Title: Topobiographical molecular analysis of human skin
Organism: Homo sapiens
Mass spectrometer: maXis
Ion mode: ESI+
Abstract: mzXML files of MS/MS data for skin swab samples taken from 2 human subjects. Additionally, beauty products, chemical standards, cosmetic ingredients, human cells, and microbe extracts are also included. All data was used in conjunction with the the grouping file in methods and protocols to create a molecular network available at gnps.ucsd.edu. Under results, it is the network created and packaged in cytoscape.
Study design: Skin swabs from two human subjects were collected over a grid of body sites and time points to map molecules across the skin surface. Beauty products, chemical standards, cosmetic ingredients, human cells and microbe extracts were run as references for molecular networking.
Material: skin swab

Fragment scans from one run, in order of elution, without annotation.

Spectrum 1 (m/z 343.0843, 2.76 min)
* 75.9012/62
* 91.0505/53
* 105.0325/220
* 106.0341/77
* 107.0376/56
* 110.0888/56
* 131.0869/62
* 147.0637/47
* 149.0960/49
* 153.0522/47
* 155.1055/58
* 163.0738/1000
* 163.1072/51
* 164.0756/218
* 181.0466/169
* 199.0621/79
* 210.0928/47
* 243.1086/51
* 258.0818/49
* 265.1045/49
* 317.0697/51
* 317.1025/66

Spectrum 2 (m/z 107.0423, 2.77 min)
* 105.0323/1000
* 105.0679/536

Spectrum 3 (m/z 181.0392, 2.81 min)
* 95.0115/251
* 107.0457/149
* 108.0179/240
* 110.0341/126
* 113.0561/154
* 113.9606/114
* 118.0720/114
* 121.0634/229
* 123.0064/200
* 123.0468/120
* 124.0102/114
* 125.0577/269
* 138.0281/143
* 139.0367/211
* 141.9588/120
* 150.0637/149
* 153.0524/1000
* 159.0674/131
* 160.0719/154
* 165.0854/120
* 171.0616/240
* 172.0605/120

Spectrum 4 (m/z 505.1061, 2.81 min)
* 161.0620/500
* 181.0455/460
* 182.0524/500
* 197.0514/460
* 201.0005/440
* 233.0836/480
* 239.0031/500
* 240.0031/560
* 247.0833/480
* 261.1088/440
* 263.1206/500
* 265.1336/440
* 309.0967/440
* 319.1191/520
* 324.0587/520
* 338.0887/440
* 413.1560/500
* 434.0894/480
* 465.1205/520
* 502.1121/1000
* 503.1209/760
* 503.2169/460

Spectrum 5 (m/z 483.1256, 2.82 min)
* 110.0332/55
* 111.0379/41
* 137.0541/64
* 140.0453/82
* 153.0525/101
* 155.0683/53
* 181.0466/1000
* 182.0501/171
* 199.0586/123
* 206.9920/41
* 207.0629/41
* 231.0625/201
* 232.0664/55
* 241.0657/86
* 283.0791/52
* 313.0850/68
* 325.0934/97
* 343.0997/162
* 344.1020/63

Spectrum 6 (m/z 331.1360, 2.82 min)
* 105.0316/202
* 121.1005/59
* 124.0833/70
* 125.0908/59
* 145.0143/65
* 149.0582/1000
* 150.0604/126
* 151.0730/137
* 151.1103/94
* 152.0797/59
* 165.0988/78
* 182.0645/67
* 190.0866/59
* 245.1464/70
* 257.1021/62
* 282.1257/75
* 285.1094/59
* 287.0784/67
* 287.1243/78
* 297.2012/59
* 298.1720/59
* 329.1556/73

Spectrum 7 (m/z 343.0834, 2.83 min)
* 105.0318/366
* 106.0332/73
* 109.0270/67
* 163.0739/1000
* 164.0772/145
* 181.0478/502
* 182.0514/107
* 191.0665/40
* 199.0536/49
* 283.0772/42
* 325.0880/162
* 325.1254/48
* 341.1900/50
* 341.2622/48

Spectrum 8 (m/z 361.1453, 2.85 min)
* 105.0320/291
* 137.0570/54
* 153.0685/57
* 157.0653/49
* 161.0545/42
* 163.0732/1000
* 164.0768/131
* 165.0788/69
* 167.0715/102
* 181.0827/134
* 182.0676/55
* 189.0886/118
* 235.1035/42
* 250.0895/48
* 279.0951/69
* 283.1258/63
* 315.1166/46
* 317.1348/52
* 318.1398/69
* 331.1513/60
* 343.1525/48
* 346.1976/43

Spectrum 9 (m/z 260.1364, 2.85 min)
* 93.0351/224
* 106.0382/337
* 119.0354/255
* 120.0506/235
* 135.0777/255
* 137.0931/194
* 159.1025/255
* 160.0597/1000
* 170.0194/245
* 172.0598/816
* 173.0731/214
* 188.0553/418
* 188.1728/224
* 189.0674/204
* 189.1124/306
* 193.0421/306
* 199.0744/235
* 225.1492/265
* 230.1366/255
* 244.8819/224
* 245.1339/388
* 257.0831/214

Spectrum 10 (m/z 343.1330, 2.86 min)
* 105.0317/458
* 106.0385/54
* 108.0168/67
* 109.0263/58
* 123.0821/51
* 127.0381/54
* 133.0639/60
* 157.0827/51
* 163.0739/1000
* 164.0779/250
* 181.0482/300
* 190.0757/54
* 209.0854/51
* 250.0675/56
* 271.1051/54
* 283.0805/54
* 309.1088/89
* 310.1093/56
* 315.0892/58
* 323.1774/54
* 325.0926/116
* 341.2584/78

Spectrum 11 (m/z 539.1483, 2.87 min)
* 153.0540/61
* 179.0701/96
* 181.0473/1000
* 182.0514/81
* 197.0762/230
* 199.0620/132
* 200.0615/61
* 285.1280/73
* 320.1144/68
* 325.0900/139
* 330.0869/63
* 331.1389/99
* 337.1042/281
* 338.1084/84
* 343.1035/357
* 344.1024/84
* 375.1449/167
* 480.4842/99
* 498.4892/89
* 499.1400/68
* 507.4960/89
* 537.1638/116

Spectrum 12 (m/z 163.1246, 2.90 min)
* 89.0584/71
* 91.0552/50
* 101.0937/170
* 102.0995/52
* 105.0317/218
* 106.0353/42
* 107.0679/1000
* 108.0729/78
* 119.0505/94
* 119.0831/46
* 128.0589/48
* 131.0461/48
* 132.0539/50
* 145.0155/42

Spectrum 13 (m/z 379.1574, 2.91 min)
* 93.0677/67
* 96.9667/77
* 117.9316/70
* 128.0589/83
* 132.9550/131
* 172.0083/80
* 173.0242/67
* 175.0227/70
* 181.0505/77
* 190.0291/73
* 193.1359/89
* 207.0635/73
* 217.0504/380
* 218.0562/128
* 233.0624/137
* 235.0600/1000
* 297.0950/83
* 319.1136/77
* 334.1409/185
* 335.1501/109
* 362.1697/86
* 377.1773/80

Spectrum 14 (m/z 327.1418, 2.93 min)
* 107.0677/239
* 115.0495/55
* 122.0356/62
* 131.0486/66
* 133.0638/69
* 134.0629/58
* 137.0587/217
* 138.0594/50
* 149.0562/42
* 151.0706/50
* 159.0423/41
* 163.0735/136
* 163.1309/1000
* 164.0770/53
* 164.1344/100
* 179.0675/44
* 207.1208/44
* 263.1026/78
* 285.2775/69
* 294.1791/41
* 295.1324/116
* 325.1967/66

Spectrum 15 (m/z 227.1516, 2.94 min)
* 99.0416/289
* 107.0857/251
* 109.0989/945
* 111.0798/161
* 121.1005/189
* 123.0789/677
* 125.0924/460
* 126.0943/182
* 127.0735/340
* 127.1098/952
* 149.0971/141
* 151.1108/711
* 153.0898/210
* 165.1295/141
* 167.1402/172
* 169.1198/199
* 173.1290/141
* 189.1066/172
* 191.1408/509
* 207.1298/137
* 209.1503/1000
* 210.1542/220

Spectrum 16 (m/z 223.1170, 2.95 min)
* 105.0312/379
* 107.0684/362
* 121.0984/362
* 123.0887/500
* 125.0908/362
* 142.0607/396
* 149.0949/466
* 151.0663/396
* 157.0517/448
* 163.1293/1000
* 165.0937/448
* 171.1463/396
* 175.0568/379
* 175.0753/379
* 181.0362/345
* 181.0977/379
* 191.1022/448
* 205.1141/396
* 207.1404/414
* 211.0390/414
* 213.1208/431
* 214.1204/776

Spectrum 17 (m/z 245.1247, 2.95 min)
* 97.0970/169
* 107.0806/192
* 111.0086/215
* 125.0941/739
* 126.1009/183
* 143.1035/105
* 147.0251/110
* 153.0888/374
* 157.0494/110
* 171.0987/1000
* 172.1057/174
* 188.0036/105
* 188.0718/110
* 189.1101/493
* 195.0971/119
* 201.0754/242
* 211.1267/174
* 219.0860/110
* 227.1254/507
* 228.1296/393
* 229.1363/119
* 236.0921/142

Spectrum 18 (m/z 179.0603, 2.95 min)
* 91.0546/108
* 101.0356/84
* 103.0484/60
* 105.0691/84
* 106.0668/58
* 107.0680/695
* 118.0381/111
* 119.0459/373
* 120.0510/62
* 133.0627/161
* 136.0505/132
* 145.0138/60
* 146.0338/185
* 147.0418/1000
* 148.0454/161
* 150.9637/130
* 153.0596/62
* 154.0753/183
* 161.0579/592
* 162.0594/190
* 163.0257/62
* 163.1306/702

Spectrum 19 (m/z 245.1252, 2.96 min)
* 97.1015/203
* 107.0871/165
* 123.0798/77
* 125.0937/720
* 135.0779/198
* 143.1039/170
* 153.0890/162
* 163.1351/74
* 171.0995/1000
* 172.1022/135
* 185.1088/85
* 189.1094/764
* 190.1098/135
* 201.0753/118
* 202.0825/91
* 209.0738/85
* 209.1161/77
* 214.0854/96
* 219.0892/256
* 227.1272/818
* 228.1306/91
* 237.0981/104

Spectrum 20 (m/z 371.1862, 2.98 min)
* 105.0669/117
* 109.0992/107
* 117.0690/153
* 121.0995/136
* 133.0656/81
* 133.0984/688
* 134.1042/110
* 137.0938/305
* 153.0226/94
* 163.1469/84
* 173.1282/123
* 183.0615/84
* 185.1170/81
* 191.1407/1000
* 192.1461/156
* 201.0541/143
* 202.1041/91
* 209.1518/315
* 236.0616/91
* 237.1391/123
* 333.1004/107
* 369.2238/162

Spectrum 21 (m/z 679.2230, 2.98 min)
* 137.0581/49
* 165.0784/49
* 182.1185/51
* 195.1026/47
* 200.0770/56
* 261.0317/51
* 277.0831/53
* 277.1807/49
* 325.1016/56
* 337.1027/427
* 338.1066/115
* 359.0850/73
* 365.1332/1000
* 366.1331/299
* 392.1728/47
* 421.7269/49
* 427.0595/53
* 475.1517/64
* 492.2126/49
* 523.3093/56
* 606.0206/66
* 662.0974/49

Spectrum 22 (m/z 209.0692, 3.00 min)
* 91.0526/91
* 103.0531/98
* 105.0315/82
* 107.0475/79
* 118.0400/56
* 119.0458/57
* 121.0635/183
* 131.0474/106
* 145.0258/210
* 146.0285/50
* 147.0415/58
* 148.0496/49
* 149.0582/407
* 153.0501/85
* 163.0728/71
* 166.0614/58
* 177.0521/1000
* 178.0562/174
* 180.0744/41
* 181.0820/141
* 191.0679/573
* 192.0694/76

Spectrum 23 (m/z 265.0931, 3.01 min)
* 115.0526/312
* 117.0677/157
* 127.0514/82
* 130.0379/83
* 132.0576/78
* 145.0615/218
* 146.0707/82
* 147.0434/173
* 155.0602/121
* 156.0559/125
* 173.0574/953
* 174.0618/98
* 190.0617/598
* 191.0623/120
* 203.0688/314
* 205.0833/1000
* 206.0865/210
* 209.1142/120
* 217.0833/581
* 223.0961/145
* 235.0933/86
* 249.1447/83

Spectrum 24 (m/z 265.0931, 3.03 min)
* 102.0435/151
* 115.0537/345
* 117.0660/113
* 128.0814/102
* 145.0651/190
* 147.0406/137
* 149.0959/134
* 173.0573/683
* 174.0622/236
* 190.0600/465
* 203.0685/148
* 205.0842/1000
* 206.0871/349
* 207.1000/113
* 209.1129/116
* 217.0491/127
* 217.0832/560
* 223.0968/180
* 245.0705/109
* 249.1443/229
* 263.0838/130
* 263.1227/162

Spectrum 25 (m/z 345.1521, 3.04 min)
* 105.0315/329
* 122.0321/56
* 134.0697/45
* 137.0577/160
* 138.0608/68
* 161.0578/101
* 163.0728/1000
* 164.0765/226
* 165.0768/57
* 177.0884/291
* 178.0927/96
* 185.1130/494
* 186.1155/45
* 195.0986/77
* 211.1343/43
* 220.1110/47
* 221.1149/104
* 299.1252/64
* 311.1240/56
* 311.8762/43
* 327.1514/43
* 343.1700/110

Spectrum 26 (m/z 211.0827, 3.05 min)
* 105.0311/984
* 106.0361/328
* 107.0840/344
* 118.0396/687
* 121.0956/344
* 125.0996/375
* 129.0711/312
* 133.0982/359
* 134.0982/344
* 135.0383/375
* 135.0891/469
* 139.0695/312
* 149.0576/1000
* 149.1316/328
* 150.0596/375
* 153.0938/390
* 165.0529/328
* 168.0775/375
* 175.1357/344
* 179.1419/312
* 193.1608/390
* 209.0769/390

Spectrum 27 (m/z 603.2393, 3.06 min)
* 171.0328/52
* 209.0461/324
* 210.0517/66
* 227.0564/339
* 228.0581/77
* 245.0662/372
* 246.0671/70
* 263.0787/293
* 359.1045/48
* 365.1342/65
* 396.1397/48
* 415.1625/1000
* 416.1660/343
* 417.1594/90
* 419.1532/45
* 433.1720/113

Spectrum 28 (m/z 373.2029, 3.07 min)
* 95.0843/49
* 107.0837/58
* 109.0983/76
* 119.0824/102
* 123.0771/52
* 133.1010/61
* 135.1142/277
* 149.0574/64
* 151.1091/42
* 151.1462/43
* 175.1447/141
* 179.0676/99
* 193.1566/454
* 194.1575/55
* 211.1669/1000
* 212.1718/98

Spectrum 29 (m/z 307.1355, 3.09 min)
* 96.0877/382
* 121.9795/382
* 135.0430/436
* 141.9944/382
* 151.0371/364
* 157.0578/345
* 163.0565/564
* 168.0936/418
* 170.0427/382
* 181.0443/418
* 193.0365/400
* 203.9030/454
* 206.0891/382
* 217.1421/436
* 225.0915/400
* 234.0620/364
* 257.1054/509
* 274.1768/418
* 283.0273/364
* 287.1830/364
* 291.1894/436
* 305.1309/1000

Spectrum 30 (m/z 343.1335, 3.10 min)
* 103.0520/49
* 105.0318/458
* 105.0679/47
* 106.0361/116
* 147.0782/53
* 163.0740/1000
* 164.0755/149
* 165.0810/65
* 172.0683/47
* 177.0915/90
* 181.0459/86
* 191.0310/47
* 193.1221/59
* 196.1037/53
* 233.0624/47
* 263.2077/49
* 278.1150/53
* 299.1287/51
* 301.0836/61
* 305.1794/59
* 326.0825/53
* 327.0813/69

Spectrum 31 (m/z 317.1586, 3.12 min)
* 105.0320/602
* 105.0822/71
* 107.0464/230
* 123.0799/74
* 133.0660/122
* 138.0982/74
* 145.0622/71
* 149.0576/1000
* 150.0619/213
* 151.0664/91
* 157.1175/74
* 187.1094/139
* 188.1127/78
* 189.7798/71
* 191.0912/74
* 217.0688/71
* 217.1420/78
* 221.0856/88
* 259.0728/95
* 260.0594/84
* 298.2286/74
* 301.0628/74

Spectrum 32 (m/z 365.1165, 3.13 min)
* 105.0292/447
* 163.0767/447
* 177.0168/447
* 181.0477/447
* 185.0818/511
* 210.1417/468
* 211.0766/426
* 214.8658/404
* 223.0677/404
* 223.1300/447
* 243.0958/532
* 244.1024/532
* 244.1264/489
* 252.0646/447
* 261.2148/426
* 282.0811/468
* 289.0964/426
* 300.3629/447
* 314.0323/447
* 320.3848/489
* 349.2041/1000
* 363.2024/511

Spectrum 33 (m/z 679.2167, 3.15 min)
* 117.0674/56
* 145.0981/58
* 149.0550/58
* 163.0747/58
* 195.0665/63
* 209.0796/53
* 285.0675/58
* 291.1621/53
* 337.1022/598
* 338.1055/235
* 339.1627/60
* 356.2050/53
* 365.1316/1000
* 365.2006/65
* 366.1367/270
* 367.1403/56
* 511.1914/53
* 523.1366/63
* 568.6639/60
* 594.1857/53
* 612.0212/53
* 677.1819/56

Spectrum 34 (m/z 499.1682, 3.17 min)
* 99.0470/163
* 104.0595/163
* 107.0464/176
* 136.0474/163
* 177.0960/157
* 181.0527/183
* 183.0614/157
* 185.1223/157
* 186.1191/157
* 193.0833/176
* 194.0764/176
* 247.0599/190
* 278.0948/190
* 309.2274/163
* 337.1011/1000
* 338.1044/209
* 369.1151/203
* 387.8145/150
* 496.1788/275
* 496.6866/262
* 497.1863/307
* 497.2654/216

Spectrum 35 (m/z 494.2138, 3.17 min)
* 105.0686/84
* 107.0477/669
* 108.0496/156
* 121.1027/75
* 133.0630/289
* 149.0576/237
* 150.0597/75
* 151.0371/166
* 165.0890/130
* 177.0866/110
* 188.0881/75
* 195.0775/81
* 229.0568/81
* 247.0613/201
* 265.0849/110
* 297.1442/643
* 298.1480/244
* 313.0874/114
* 315.1575/1000
* 316.1591/224
* 333.1642/78
* 351.1161/78

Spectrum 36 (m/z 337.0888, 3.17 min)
* 98.9766/216
* 107.0427/207
* 109.0254/171
* 121.1005/180
* 123.0732/198
* 125.0573/207
* 130.0373/261
* 151.0721/216
* 155.0311/180
* 167.0408/198
* 184.1660/198
* 195.0664/252
* 209.1169/180
* 211.9989/180
* 243.0464/243
* 244.0890/171
* 245.1369/189
* 248.1719/171
* 258.0784/225
* 275.1981/207
* 305.1747/198
* 335.1812/1000

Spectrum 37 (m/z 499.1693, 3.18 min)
* 92.0557/114
* 118.0352/119
* 167.0705/152
* 181.0535/123
* 185.1087/185
* 193.0844/133
* 271.0828/128
* 310.1266/133
* 322.0807/109
* 324.1034/109
* 335.1761/114
* 337.1010/1000
* 338.1031/147
* 385.6680/142
* 387.0514/109
* 387.1726/114
* 389.0723/114
* 399.1447/114
* 434.1015/109
* 438.0540/123
* 496.6811/156
* 497.1843/218

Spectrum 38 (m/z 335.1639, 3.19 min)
* 102.0895/571
* 105.0324/980
* 129.9852/653
* 133.0701/530
* 148.0949/449
* 149.0550/571
* 150.0571/1000
* 155.1053/530
* 178.0710/428
* 187.0724/408
* 193.0419/428
* 197.0611/510
* 205.0827/551
* 217.1507/408
* 223.0824/490
* 231.1751/428
* 239.1229/428
* 251.1310/469
* 256.0828/428
* 305.0567/449
* 317.1083/408
* 333.2040/469

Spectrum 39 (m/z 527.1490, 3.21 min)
* 125.0571/44
* 153.0514/132
* 154.0591/57
* 181.0477/1000
* 182.0514/79
* 185.0783/152
* 199.0572/101
* 325.0912/63
* 343.0995/193

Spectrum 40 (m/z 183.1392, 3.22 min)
* 97.9677/43
* 99.0609/53
* 122.0321/43
* 123.0092/43
* 141.0553/53
* 153.0512/82
* 156.1358/1000
* 157.1386/149
* 162.0096/43
* 163.0259/65
* 167.1025/53
* 167.1308/43
* 170.0582/59
* 178.9849/43
* 181.0475/302

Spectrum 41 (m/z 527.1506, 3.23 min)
* 110.0357/51
* 125.0574/61
* 140.0441/40
* 153.0525/116
* 154.0588/96
* 181.0478/1000
* 182.0504/101
* 185.0785/217
* 199.0581/165
* 325.0894/93
* 343.0994/198
* 344.1012/58

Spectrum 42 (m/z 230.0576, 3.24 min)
* 105.0311/436
* 116.9998/44
* 149.0579/1000
* 150.0603/136
* 160.9902/63
* 178.9955/45
* 197.0111/45
* 200.0545/47
* 211.0942/481
* 212.0986/203
* 215.0183/50

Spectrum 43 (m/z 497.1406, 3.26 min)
* 125.0590/46
* 151.0374/1000
* 152.0411/103
* 153.0511/82
* 169.0470/278
* 170.0512/44
* 185.0786/300
* 275.0879/48
* 295.0787/177
* 313.0892/222
* 314.0923/47

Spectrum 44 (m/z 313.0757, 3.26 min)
* 105.0317/409
* 107.0478/115
* 109.0607/73
* 115.0562/70
* 125.0929/78
* 131.1165/67
* 133.0625/115
* 134.0374/81
* 141.0695/90
* 149.0576/1000
* 151.0359/311
* 155.0835/78
* 177.0893/137
* 206.0833/70
* 211.0702/98
* 237.0886/118
* 245.0405/118
* 255.0997/84
* 279.1341/165
* 295.0778/244
* 297.1550/78
* 311.1696/90

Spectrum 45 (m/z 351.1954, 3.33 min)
* 115.0498/232
* 125.0618/242
* 131.1051/273
* 141.0884/222
* 149.0838/303
* 151.0370/263
* 151.0952/242
* 207.1293/242
* 231.1117/273
* 237.1104/354
* 252.0614/232
* 256.8280/273
* 275.0992/273
* 282.0872/252
* 293.1364/374
* 313.0677/283
* 333.1512/252
* 333.1983/374
* 345.1218/252
* 349.1013/242
* 349.1609/1000
* 349.1958/939

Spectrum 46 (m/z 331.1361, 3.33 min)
* 105.0316/260
* 109.0628/63
* 149.0579/1000
* 150.0621/94
* 151.0760/80
* 161.0583/63
* 181.0599/108
* 189.0884/80
* 197.0638/77
* 210.0679/87
* 223.0692/87
* 227.1048/73
* 230.1093/66
* 249.0866/96
* 253.1156/70
* 255.0983/99
* 256.0957/87
* 281.1153/122
* 285.1096/122
* 287.1284/263
* 288.1272/92
* 313.1415/99

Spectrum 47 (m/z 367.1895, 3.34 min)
* 229.0700/50
* 243.0977/42
* 251.1274/57
* 309.1631/55
* 365.1330/1000
* 365.1900/47

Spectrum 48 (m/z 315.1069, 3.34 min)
* 105.0326/306
* 107.0437/57
* 135.1145/49
* 149.0579/1000
* 150.0638/108
* 151.0565/49
* 165.1269/40
* 167.1051/42
* 177.0850/72
* 178.0923/47
* 183.0992/53
* 189.0847/40
* 191.0527/49
* 208.1262/51
* 220.1022/45
* 230.0581/53
* 241.9753/45
* 247.0645/53
* 261.0863/47
* 263.1689/45
* 296.1499/45
* 313.1593/93

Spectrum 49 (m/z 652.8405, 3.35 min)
* 337.1021/1000
* 338.1046/143
* 339.1752/45
* 341.0886/47
* 349.1838/52
* 365.1328/66
* 644.3575/64
* 650.3880/49
* 650.8939/94

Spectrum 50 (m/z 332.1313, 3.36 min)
* 105.0331/267
* 106.0353/74
* 113.9499/50
* 149.0580/1000
* 150.0626/137
* 161.0838/53
* 166.9920/46
* 167.0727/63
* 181.0510/78
* 185.0493/50
* 191.0554/90
* 209.1198/53
* 211.0799/48
* 213.0568/48
* 220.1641/48
* 233.1562/50
* 243.1860/48
* 277.1753/80
* 279.1303/74
* 287.2906/48
* 295.1886/109
* 307.1299/48

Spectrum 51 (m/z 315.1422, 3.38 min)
* 105.0317/458
* 107.0463/62
* 131.0459/62
* 132.0538/48
* 133.0610/50
* 149.0581/1000
* 150.0614/81
* 177.0870/137
* 186.1002/50
* 189.1038/50
* 211.0737/73
* 213.0898/65
* 223.0943/50
* 225.0880/58
* 226.0896/62
* 237.0919/135
* 241.0845/98
* 258.1231/50
* 259.0791/50
* 279.1365/351
* 280.1383/102
* 313.1575/353

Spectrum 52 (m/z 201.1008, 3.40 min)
* 101.0581/735
* 102.0639/122
* 109.0987/95
* 111.0419/1000
* 112.0444/158
* 115.0348/99
* 129.0526/802
* 130.0587/130
* 137.0965/277
* 147.0621/103
* 149.0910/83
* 150.0173/83
* 162.1209/91
* 165.0936/107
* 166.0453/99
* 166.9997/95
* 176.0815/91
* 179.0407/91
* 181.0789/83
* 183.1013/178
* 184.1039/87
* 185.9890/87

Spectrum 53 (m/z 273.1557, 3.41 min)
* 78.0975/147
* 101.0580/731
* 111.0415/650
* 112.0444/167
* 129.0527/700
* 131.9715/142
* 146.1320/117
* 147.0606/213
* 149.0545/289
* 151.1078/127
* 152.0625/117
* 174.0586/117
* 175.0304/178
* 181.0805/152
* 183.0988/203
* 184.1008/122
* 201.1105/1000
* 202.1097/112
* 233.0774/117
* 237.1471/188
* 245.0933/127
* 271.0975/137

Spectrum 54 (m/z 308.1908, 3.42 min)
* 111.0420/76
* 129.0534/109
* 183.0997/49
* 201.1098/1000
* 202.1120/102
* 203.1161/52
* 220.0815/41
* 273.1669/258
* 274.1700/53
* 291.1777/49

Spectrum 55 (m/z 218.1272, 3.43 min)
* 101.0582/67
* 111.0425/120
* 129.0529/181
* 183.1003/47
* 201.1101/1000
* 202.1130/181

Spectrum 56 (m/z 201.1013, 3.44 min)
* 101.0580/544
* 111.0422/855
* 112.0435/91
* 119.0831/71
* 121.0969/50
* 129.0531/1000
* 130.0552/81
* 137.0942/55
* 139.1104/52
* 147.0637/51
* 155.1028/63
* 183.1003/91
* 184.1041/51

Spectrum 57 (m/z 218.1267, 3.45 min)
* 101.0569/132
* 105.0328/45
* 111.0422/144
* 129.0527/329
* 146.0721/51
* 147.0628/41
* 162.0780/58
* 162.1640/43
* 165.0890/51
* 171.1178/49
* 173.0922/47
* 183.1005/119
* 183.1369/43
* 185.1160/41
* 196.0814/51
* 197.0626/60
* 200.0574/51
* 201.1104/1000
* 202.0759/45
* 202.1139/228
* 203.1141/47

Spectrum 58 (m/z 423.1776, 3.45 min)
* 110.0617/51
* 115.0541/58
* 119.0137/56
* 119.0853/56
* 129.0553/51
* 135.0776/56
* 165.0847/53
* 165.9686/51
* 179.0036/63
* 184.0285/58
* 207.0607/53
* 215.1224/53
* 223.0918/1000
* 224.1003/97
* 225.1067/153
* 241.0948/53
* 242.1270/80
* 255.1041/53
* 261.0093/61
* 277.1410/51
* 365.1321/66
* 385.1960/51

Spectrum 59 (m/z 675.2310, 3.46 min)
* 137.0603/78
* 149.0596/96
* 151.0374/1000
* 163.0721/106
* 169.0489/96
* 181.0482/162
* 191.0664/68
* 295.0789/207
* 313.0884/776
* 313.1767/75
* 314.0923/205
* 325.1443/106
* 327.1559/200
* 328.1628/73
* 337.1035/520
* 343.1432/71
* 345.1720/104
* 347.1806/80
* 355.1737/68
* 365.1338/638
* 366.1354/120
* 661.5091/71

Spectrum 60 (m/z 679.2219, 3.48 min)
* 285.1098/59
* 337.1021/502
* 338.1070/140
* 339.1097/60
* 365.1330/1000
* 366.1369/213

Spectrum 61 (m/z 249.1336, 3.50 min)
* 105.0699/956
* 143.1337/422
* 151.0345/511
* 164.9711/556
* 173.0789/467
* 176.0642/511
* 189.1311/511
* 204.0277/489
* 207.0958/467
* 211.0559/378
* 213.1140/400
* 215.0726/489
* 218.1010/600
* 219.0945/489
* 234.1440/489
* 237.0981/422
* 241.1069/444
* 247.0798/1000
* 247.1275/444

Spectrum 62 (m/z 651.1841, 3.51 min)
* 95.0459/54
* 265.0234/48
* 297.9830/48
* 317.1013/48
* 337.1014/1000
* 337.1881/74
* 338.1064/239
* 342.9312/48
* 365.1322/50
* 379.2177/48
* 387.1296/46
* 404.0932/46
* 406.2302/50
* 478.1291/50
* 478.6596/50
* 482.8183/50
* 504.3322/48
* 514.0676/48
* 539.9720/46
* 626.1885/58
* 648.2198/50
* 649.2478/66

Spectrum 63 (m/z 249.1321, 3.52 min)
* 93.0676/750
* 111.0399/786
* 121.0632/821
* 125.0617/679
* 125.0929/857
* 131.0868/893
* 134.0581/714
* 142.0629/750
* 157.0277/750
* 163.0639/929
* 170.0088/857
* 175.1080/714
* 195.0802/714
* 205.1111/821
* 213.0074/750
* 226.9054/929
* 229.1163/750
* 230.1182/714
* 233.1592/929
* 246.9268/1000
* 247.1330/786
* 247.1759/893
